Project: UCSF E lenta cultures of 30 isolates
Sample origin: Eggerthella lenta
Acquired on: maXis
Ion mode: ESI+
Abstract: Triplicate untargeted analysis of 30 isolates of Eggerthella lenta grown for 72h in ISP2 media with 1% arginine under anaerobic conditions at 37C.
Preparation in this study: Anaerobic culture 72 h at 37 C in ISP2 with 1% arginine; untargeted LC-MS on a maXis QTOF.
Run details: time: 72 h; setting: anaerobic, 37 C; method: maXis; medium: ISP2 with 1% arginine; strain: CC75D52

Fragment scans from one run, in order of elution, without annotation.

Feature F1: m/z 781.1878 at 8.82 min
781.1873;100%
266.9983;20%
285.0124;17%
356.0722;17%
371.0998;16%
355.0697;16%
372.1021;14%
373.1033;14%
207.0324;14%
357.0716;13%
282.0520;13%
281.0522;12%
693.9919;12%
123.0397;11%
299.0629;11%
268.9964;10%
431.0856;9%
430.0952;9%
223.0646;8%
283.0497;8%
225.0423;8%
267.9996;6%

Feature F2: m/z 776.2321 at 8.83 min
371.1014;100%
281.0518;52%
267.0007;48%
355.0726;48%
225.0422;44%
207.0326;40%
372.0994;28%
299.0644;27%
429.0870;27%
285.0089;27%
223.0656;23%
445.1193;21%
297.0822;20%
265.0203;17%
446.1182;16%
357.0638;15%
373.0959;15%
447.1177;15%
693.9946;13%
147.0657;13%
356.0714;12%
359.0243;12%

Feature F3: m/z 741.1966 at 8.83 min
299.0620;100%
281.0511;53%
359.0293;37%
415.0387;28%
149.0453;27%
147.0653;27%
429.0893;26%
239.0943;24%
503.1036;23%
355.0697;21%
221.0869;20%
300.0638;20%
282.0491;14%
225.0424;14%
301.0614;14%
504.1082;14%
341.0216;12%
360.0287;12%
430.0868;12%
266.9991;12%
283.0484;10%
417.0427;10%

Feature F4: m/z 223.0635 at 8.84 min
207.0327;100%
209.0128;58%
191.0008;55%
208.0330;54%
223.0672;54%
180.9790;23%
176.9850;18%
121.0647;16%
169.9489;16%
111.0454;14%
200.9731;14%
153.9558;12%
132.9239;11%
137.9592;11%
113.0594;10%
182.9595;10%
95.0499;10%
102.0613;10%
99.9686;9%
112.0734;9%
118.9998;8%
155.9763;8%

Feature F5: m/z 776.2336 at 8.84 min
371.1022;100%
223.0636;54%
285.0107;45%
445.1186;45%
693.9977;42%
123.0417;41%
429.0912;40%
225.0439;38%
281.0509;37%
355.0679;35%
299.0646;32%
267.0015;31%
373.1007;28%
207.0346;28%
91.0583;24%
250.9734;22%
372.1165;22%
430.0937;22%
197.0781;21%
165.0520;21%
265.0157;21%
297.0813;20%

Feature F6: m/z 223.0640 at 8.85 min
223.0637;100%
207.0320;88%
191.0005;50%
209.0126;46%
208.0359;37%
200.9712;25%
165.0935;15%
133.0137;14%
182.9720;13%
118.9983;13%
123.0779;11%
156.9800;9%
137.1010;9%
180.9715;9%
111.0426;9%
210.0071;9%
204.1801;7%
134.9792;7%
209.9436;7%
123.0493;6%
155.9758;6%
169.9579;6%

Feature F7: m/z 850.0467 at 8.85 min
807.9945;100%
675.9795;17%
809.0113;17%
123.0425;16%
210.0855;8%
181.0858;8%
810.0030;7%
847.6431;7%
225.9277;7%
415.1864;7%
228.9080;7%
151.0044;7%
91.0546;6%
123.0804;6%
676.9706;5%
227.9228;5%
248.9129;5%
209.0723;5%
255.1212;5%
370.1934;5%
125.0205;4%
195.1000;4%

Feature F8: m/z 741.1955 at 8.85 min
299.0621;100%
300.0627;74%
149.0444;57%
123.0413;55%
147.0656;55%
281.0530;48%
137.0579;45%
221.0845;45%
415.0345;43%
503.1053;40%
329.1601;33%
357.0658;32%
429.0876;31%
739.3693;30%
251.1255;29%
181.0811;27%
209.0786;27%
225.0436;27%
223.0914;26%
265.0179;26%
427.2283;23%
266.9989;23%

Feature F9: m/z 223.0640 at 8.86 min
207.0322;100%
223.0640;68%
191.0033;62%
209.0104;27%
208.0350;21%
182.9642;17%
200.9744;17%
165.0875;11%
153.9584;11%
210.0125;10%
164.9830;10%
192.9952;10%
211.9793;9%
156.9794;9%
84.9371;8%
180.9819;8%
215.0257;8%
143.9512;7%
161.0964;7%
137.0941;6%
137.9678;6%
135.0489;6%

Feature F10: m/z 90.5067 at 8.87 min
88.0031;100%
89.0018;44%
84.9448;16%
78.9969;10%
83.9933;6%

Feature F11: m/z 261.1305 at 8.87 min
261.1300;100%
109.0737;8%
148.0794;7%
121.0983;7%
158.0452;7%
207.1342;7%
132.0556;6%
225.0411;6%
141.0894;6%
121.0584;6%
165.0871;6%
123.0826;5%
131.0674;5%
175.1466;5%
201.1295;5%
202.9991;5%
83.0853;5%
135.0549;5%
254.0049;5%
256.8976;4%
197.1500;4%
205.1534;4%

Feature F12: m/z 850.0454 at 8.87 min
808.0022;100%
809.0057;17%
227.9261;17%
675.9811;13%
137.0591;13%
123.0394;11%
850.0478;10%
97.0652;8%
246.9218;8%
207.9249;7%
223.0955;7%
431.9434;7%
319.9390;7%
113.0621;7%
359.1683;6%
359.9460;6%
165.0528;6%
228.9143;6%
563.9644;6%
311.1902;6%
289.1810;6%
417.2970;6%
